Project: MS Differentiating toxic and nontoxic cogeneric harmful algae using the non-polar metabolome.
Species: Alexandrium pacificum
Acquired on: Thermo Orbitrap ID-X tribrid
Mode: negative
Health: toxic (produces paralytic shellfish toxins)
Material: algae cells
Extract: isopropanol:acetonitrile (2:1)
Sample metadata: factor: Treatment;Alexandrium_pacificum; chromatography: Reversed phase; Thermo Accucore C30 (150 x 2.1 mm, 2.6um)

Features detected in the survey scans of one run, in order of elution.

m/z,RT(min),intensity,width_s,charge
651.520,3.72,1.6e5,11,-
721.562,3.72,1.5e5,10,-
664.516,3.72,1.5e5,7,-
1279.812,3.72,1.5e5,3,-
695.631,3.72,1.5e5,4,-
877.678,3.72,1.4e5,9,-
819.526,3.73,1.1e6,3,1
968.511,3.73,5.9e5,5,-
709.526,3.73,4.9e5,6,1
833.553,3.73,3.7e5,4,-
677.572,3.73,3.5e5,11,-
605.551,3.73,3.4e5,9,1
777.662,3.73,2.1e5,10,1
790.503,3.73,1.7e5,3,-
1161.635,3.73,1.6e5,3,-
373.010,3.73,1.5e5,13,-
968.684,3.73,1.4e5,6,1
794.660,3.73,1.4e5,12,-
763.609,3.74,1.9e5,11,-
816.519,3.74,1.6e5,4,-
794.506,3.75,1.1e6,4,1
439.416,3.75,9.0e5,6,1
451.416,3.75,6.5e5,8,-
715.500,3.75,4.7e5,4,1
173.435,3.75,2.7e5,12,-
733.635,3.75,2.7e5,11,-
479.448,3.75,1.7e5,10,-
638.581,3.75,1.6e5,11,-
766.628,3.75,1.6e5,11,1
723.542,3.75,1.6e5,9,-
616.461,3.75,1.4e5,4,-
507.443,3.76,9.0e5,5,1
481.427,3.76,8.8e5,10,-
789.516,3.76,7.9e5,4,1
967.508,3.76,7.6e5,5,-
842.579,3.76,6.8e5,6,1
649.577,3.76,6.2e5,10,-
647.537,3.76,6.1e5,4,1
299.099,3.76,3.7e5,10,-
677.609,3.76,3.4e5,9,-
735.651,3.76,2.4e5,11,1
969.514,3.76,2.0e5,4,-
1139.621,3.76,1.9e5,2,1
750.633,3.76,1.7e5,11,-
665.609,3.76,1.6e5,10,-
779.677,3.76,1.5e5,9,-
688.516,3.77,6.6e5,4,1
635.453,3.77,6.1e5,4,1
693.471,3.77,2.9e5,6,1
670.482,3.77,1.7e5,2,-
815.532,3.77,1.7e5,3,-
906.631,3.77,1.6e5,4,-
341.004,3.77,1.4e5,6,-
607.567,3.78,7.1e5,3,1
698.468,3.78,5.4e5,2,-
453.432,3.78,4.7e5,3,1
495.443,3.78,3.5e5,11,1
649.468,3.78,3.5e5,6,1
637.577,3.78,3.3e5,6,-
765.516,3.78,2.9e5,3,1
707.510,3.78,2.5e5,3,1
748.498,3.78,2.4e5,4,-
859.667,3.78,2.3e5,3,1
634.505,3.78,2.2e5,3,-
593.551,3.78,2.1e5,7,-
692.592,3.78,2.1e5,11,-
776.545,3.78,2.0e5,4,-
624.565,3.78,1.7e5,12,-
821.688,3.78,1.4e5,11,-
655.458,3.78,6.6e5,3,-
647.434,3.78,2.3e5,2,-
875.562,3.78,1.4e5,3,-
1455.056,3.80,3.0e5,3,1
1898.248,3.81,1.8e5,4,1
779.499,3.81,1.4e5,6,-
834.567,3.82,7.8e5,6,1
913.586,3.82,4.0e5,9,-
1712.180,3.82,1.5e5,4,1
802.561,3.83,2.8e5,2,-
1519.089,3.85,3.0e5,5,1
716.487,3.85,1.5e5,6,-
784.560,3.86,2.2e5,5,-
1544.161,3.86,1.7e5,4,1
1607.172,3.88,6.4e5,8,1
912.582,3.89,6.1e5,10,-
846.529,3.89,2.8e5,4,1
747.509,3.89,1.4e5,4,-
727.516,3.90,2.1e5,3,1
746.543,3.90,2.0e5,9,-
523.511,3.90,1.9e5,5,1
730.503,3.90,1.9e5,3,-
776.517,3.90,1.4e5,3,-
521.459,3.90,7.6e5,5,1
1365.950,3.90,7.3e5,3,1
870.610,3.90,6.9e5,4,1
551.506,3.90,6.8e5,4,1
669.496,3.90,6.1e5,8,-
972.627,3.90,5.3e5,4,1
650.581,3.90,3.1e5,11,-
551.469,3.90,2.5e5,6,-
899.605,3.90,2.0e5,4,1
779.641,3.90,1.9e5,10,-
707.583,3.90,1.9e5,12,-
695.445,3.90,1.8e5,5,1
857.651,3.90,1.8e5,4,1
717.474,3.90,1.8e5,3,1
793.559,3.90,1.5e5,5,-
748.484,3.91,1.0e6,4,-
605.551,3.91,4.1e5,9,-
609.546,3.91,3.2e5,6,1
649.468,3.91,2.9e5,4,1
451.416,3.91,2.9e5,4,1
700.477,3.91,2.8e5,4,-
607.530,3.91,2.8e5,11,1
738.532,3.91,2.6e5,4,1
825.532,3.91,2.1e5,4,-
875.562,3.91,2.0e5,4,1
675.482,3.91,1.6e5,6,-
720.623,3.91,1.5e5,13,-
649.614,3.91,1.5e5,6,-
635.562,3.92,9.1e5,11,1
481.427,3.92,7.1e5,6,1
679.588,3.92,4.2e5,11,1
671.510,3.92,3.6e5,6,1
439.416,3.92,3.4e5,6,1
577.520,3.92,2.8e5,11,-
691.588,3.92,2.7e5,8,-
453.432,3.92,2.6e5,6,1
591.535,3.92,2.5e5,5,1
819.451,3.92,2.1e5,3,1
665.572,3.92,2.0e5,11,-
585.328,3.92,1.8e5,5,-
633.546,3.92,1.8e5,5,1
647.562,3.92,1.7e5,9,-
736.618,3.92,1.6e5,12,-
649.541,3.92,1.4e5,4,-
623.562,3.93,1.0e6,5,1
586.484,3.93,7.6e5,4,1
649.577,3.93,6.5e5,12,-
621.546,3.93,5.8e5,11,1
565.520,3.93,5.7e5,11,1
693.604,3.93,5.3e5,10,1
669.450,3.93,3.5e5,8,1
736.493,3.93,3.1e5,4,-
677.572,3.93,2.8e5,5,-
721.599,3.93,2.8e5,5,1
707.619,3.93,2.6e5,11,1
695.620,3.93,2.4e5,4,1
595.530,3.93,2.0e5,11,-
705.604,3.93,1.9e5,12,-
737.630,3.93,1.8e5,29,-
1276.938,3.93,1.7e5,3,-
617.551,3.93,1.7e5,11,-
507.443,3.93,1.5e5,3,-
779.677,3.93,1.5e5,12,1
695.583,3.93,1.5e5,10,-
723.615,3.93,1.4e5,11,-
791.641,3.93,1.4e5,4,-
469.402,3.93,1.4e5,3,-
1013.514,3.94,5.7e5,4,1
638.500,3.94,4.5e5,4,1
772.558,3.94,3.9e5,5,1
719.620,3.94,2.6e5,31,-
622.460,3.94,2.3e5,6,-
1203.954,3.94,2.1e5,3,1
793.657,3.94,2.1e5,5,-
861.683,3.94,2.0e5,9,1
807.518,3.94,1.8e5,3,-
861.517,3.94,1.8e5,5,1
606.555,3.94,1.8e5,9,-
1477.012,3.94,1.7e5,2,-
623.464,3.94,1.6e5,3,-
1615.129,3.94,1.5e5,2,1
805.657,3.94,1.5e5,19,-
862.626,3.95,3.2e5,5,1
535.511,3.95,2.1e5,8,-
674.476,3.96,4.9e5,4,-
1632.071,3.96,3.1e5,3,1
1433.002,3.96,2.9e5,2,1
871.558,3.96,2.3e5,4,-
684.449,3.96,1.8e5,4,-
851.508,3.96,1.6e5,3,-
883.519,3.97,5.5e5,4,1
996.657,3.97,4.6e5,4,1
745.541,3.97,3.8e5,4,-
1567.092,3.97,1.6e5,3,-
1040.902,3.98,4.5e5,3,1
864.546,3.98,2.1e5,4,1
835.569,3.99,9.5e5,7,1
1066.917,3.99,4.4e5,3,1
772.513,3.99,3.4e5,5,1
632.438,3.99,2.9e5,4,-
635.537,3.99,2.7e5,5,1
1239.972,3.99,2.5e5,3,1
1107.318,3.99,1.9e5,4,1
750.553,3.99,1.5e5,4,1
705.531,3.99,1.4e5,6,-
158.975,4.00,1.1e6,4,-
967.508,4.00,1.0e6,5,1
909.580,4.00,8.2e5,4,1
717.495,4.00,7.4e5,4,1
725.481,4.00,6.9e5,4,1
712.492,4.00,6.6e5,3,1
459.409,4.00,6.6e5,4,1
583.414,4.00,6.2e5,4,1
383.353,4.00,4.5e5,4,1
771.518,4.00,4.1e5,4,-
651.484,4.00,4.1e5,4,1
537.490,4.00,2.7e5,6,1
763.646,4.00,2.3e5,11,1
709.599,4.00,2.2e5,11,1
807.793,4.00,2.2e5,3,1
565.483,4.00,2.0e5,13,-
786.530,4.00,1.8e5,3,-
724.483,4.00,1.8e5,4,-
631.567,4.00,1.8e5,6,-
859.667,4.00,1.5e5,11,-
765.625,4.00,1.5e5,10,-
815.641,4.00,1.5e5,7,-
692.591,4.00,1.4e5,11,-
841.547,4.01,7.5e5,4,1
985.519,4.01,4.1e5,4,1
1054.917,4.01,3.9e5,4,1
501.396,4.01,3.6e5,4,1
1173.714,4.01,3.6e5,5,-
700.492,4.01,3.0e5,4,-
681.473,4.01,2.7e5,4,1
825.540,4.01,2.5e5,4,1
790.560,4.01,2.3e5,4,1
1105.913,4.01,2.3e5,3,1
807.672,4.01,1.6e5,11,-
1079.955,4.01,1.4e5,4,1
648.453,4.02,4.8e5,4,-
679.526,4.02,2.7e5,9,1
750.633,4.02,1.6e5,10,-
693.567,4.02,1.4e5,29,-
655.515,4.02,7.2e5,4,-
715.500,4.02,3.0e5,4,1
912.582,4.02,2.4e5,4,-
553.483,4.02,2.1e5,5,-
655.458,4.02,1.9e5,5,-
889.578,4.02,1.6e5,4,-
1025.254,4.03,9.5e5,4,1
699.465,4.03,5.7e5,4,1
1080.933,4.03,5.6e5,3,1
816.576,4.03,4.9e5,4,1
661.577,4.03,2.6e5,9,-
1174.717,4.03,2.4e5,4,-
771.527,4.04,1.1e6,4,1
705.542,4.04,4.7e5,3,1
547.511,4.04,2.5e5,5,-
1594.114,4.05,4.1e5,6,-
1451.017,4.06,3.2e5,4,1
1684.113,4.06,2.9e5,3,1
1616.112,4.06,2.2e5,3,1
561.419,4.06,1.5e5,4,-
797.516,4.07,4.7e5,5,1
1596.122,4.07,1.4e5,4,-
893.440,4.07,1.4e5,4,-
734.504,4.08,1.5e5,5,-
1593.112,4.09,5.5e5,6,-
798.573,4.09,3.9e5,4,1
653.500,4.09,2.4e5,7,-
1155.930,4.09,1.5e5,3,1
621.582,4.10,7.7e5,22,-
521.459,4.10,7.5e5,6,1
663.593,4.10,5.4e5,35,1
955.508,4.10,4.1e5,4,1
1595.119,4.10,2.6e5,5,-
675.465,4.10,1.6e5,4,-
1610.018,4.10,1.5e5,5,1
637.577,4.11,9.2e5,18,-
675.484,4.11,4.2e5,6,1
197.808,4.11,3.8e5,6,-
745.526,4.11,2.4e5,5,-
873.538,4.11,2.4e5,4,1
195.811,4.11,2.3e5,7,-
619.530,4.11,2.2e5,4,-
925.621,4.11,2.1e5,6,1
661.468,4.11,2.0e5,4,-
722.639,4.11,1.9e5,12,-
841.657,4.11,1.8e5,5,-
819.708,4.11,1.7e5,11,-
726.551,4.11,1.7e5,3,-
466.435,4.11,1.6e5,6,-
1015.530,4.11,1.4e5,4,-
199.805,4.11,1.4e5,7,-
495.454,4.12,4.3e5,5,1
1531.087,4.12,2.5e5,3,1
591.535,4.12,2.4e5,6,-
661.578,4.12,2.0e5,18,1
516.428,4.12,1.8e5,5,-
765.625,4.12,1.6e5,7,-
971.503,4.12,1.4e5,4,-
793.693,4.12,1.4e5,18,1
1417.981,4.13,9.4e5,4,1
714.531,4.13,8.9e5,4,1
725.548,4.13,1.9e5,4,-
553.428,4.13,1.9e5,4,-
740.547,4.13,1.8e5,3,-
972.506,4.13,1.5e5,2,-
637.541,4.14,3.8e5,12,1
827.547,4.14,3.8e5,4,1
721.461,4.14,3.6e5,5,1
751.496,4.14,2.8e5,4,1
551.469,4.14,2.6e5,5,1
703.624,4.14,2.1e5,19,1
1445.975,4.14,1.7e5,3,1
707.489,4.14,1.6e5,3,-
586.484,4.14,9.9e5,4,1
1571.055,4.14,4.0e5,3,1
735.615,4.14,3.0e5,9,-
817.657,4.14,2.1e5,6,1
700.482,4.14,1.8e5,6,-
746.530,4.14,1.5e5,7,-
170.833,4.14,1.4e5,6,-
759.518,4.15,6.4e5,8,-
887.518,4.15,3.0e5,4,1
681.604,4.15,2.0e5,11,1
1597.070,4.15,1.9e5,4,1
623.598,4.15,1.7e5,8,-
825.546,4.16,5.2e5,4,-
776.532,4.16,2.7e5,5,1
812.509,4.16,2.6e5,4,1
845.467,4.16,2.3e5,5,-
664.516,4.16,1.5e5,4,-
702.531,4.17,3.6e5,4,1
622.460,4.17,2.7e5,4,1
567.499,4.17,2.1e5,9,-
746.467,4.17,2.1e5,3,-
599.433,4.17,1.7e5,4,-
788.524,4.18,6.9e5,5,1
858.610,4.18,5.9e5,4,1
890.525,4.18,4.7e5,4,1
762.508,4.18,4.7e5,4,1
638.581,4.18,4.6e5,17,1
551.542,4.18,2.7e5,22,-
700.472,4.18,1.7e5,6,-
645.450,4.18,1.4e5,9,-
936.515,4.19,1.8e5,4,-
291.008,4.19,1.4e5,14,-
932.647,4.20,1.1e6,4,1
469.438,4.20,1.0e6,6,1
861.560,4.20,1.4e5,5,1
662.476,4.21,4.1e5,4,1
847.558,4.21,3.4e5,6,1
870.593,4.21,2.9e5,5,1
849.585,4.21,2.8e5,4,1
699.464,4.21,2.7e5,3,-
758.579,4.21,1.5e5,8,-
838.569,4.22,3.2e5,5,1
758.519,4.22,2.5e5,4,-
804.509,4.22,2.2e5,3,-
673.449,4.22,2.0e5,4,-
688.477,4.23,1.1e6,4,1
651.593,4.23,5.4e5,21,-
734.467,4.23,3.7e5,4,1
743.532,4.23,2.4e5,6,1
701.480,4.24,1.1e6,4,1
527.412,4.24,9.9e5,7,1
495.443,4.24,8.7e5,13,-
727.516,4.24,8.0e5,6,1
610.460,4.24,7.2e5,4,1
945.577,4.24,4.4e5,4,1
779.605,4.24,4.3e5,5,1
622.586,4.24,3.9e5,14,-
816.576,4.24,3.3e5,6,1
700.484,4.24,2.7e5,3,-
771.518,4.24,2.7e5,4,1
657.473,4.24,2.4e5,4,1
649.468,4.24,1.7e5,5,-
815.641,4.24,1.5e5,6,-
521.470,4.24,1.5e5,3,-
1465.097,4.24,1.4e5,3,-
535.474,4.25,1.1e6,6,1
832.616,4.25,9.8e5,5,1
674.468,4.25,5.1e5,4,-
624.540,4.25,5.0e5,5,1
917.544,4.25,4.4e5,4,-
551.533,4.25,4.0e5,6,-
593.515,4.25,3.1e5,15,1
767.532,4.25,3.0e5,4,1
495.454,4.25,2.2e5,4,-
383.353,4.25,2.1e5,7,-
969.524,4.25,1.9e5,4,1
908.611,4.25,1.6e5,4,-
158.975,4.26,8.9e5,11,-
821.467,4.26,3.9e5,5,1
631.458,4.26,2.1e5,4,-
697.460,4.27,6.7e5,4,1
465.432,4.27,5.5e5,4,1
787.514,4.27,5.3e5,4,-
496.446,4.27,3.6e5,7,-
918.548,4.27,2.9e5,4,1
761.517,4.27,2.6e5,4,-
1287.733,4.27,2.4e5,4,1
911.520,4.27,2.3e5,3,1
1251.943,4.27,1.6e5,3,1
592.539,4.27,1.5e5,12,-
627.483,4.27,1.4e5,3,-
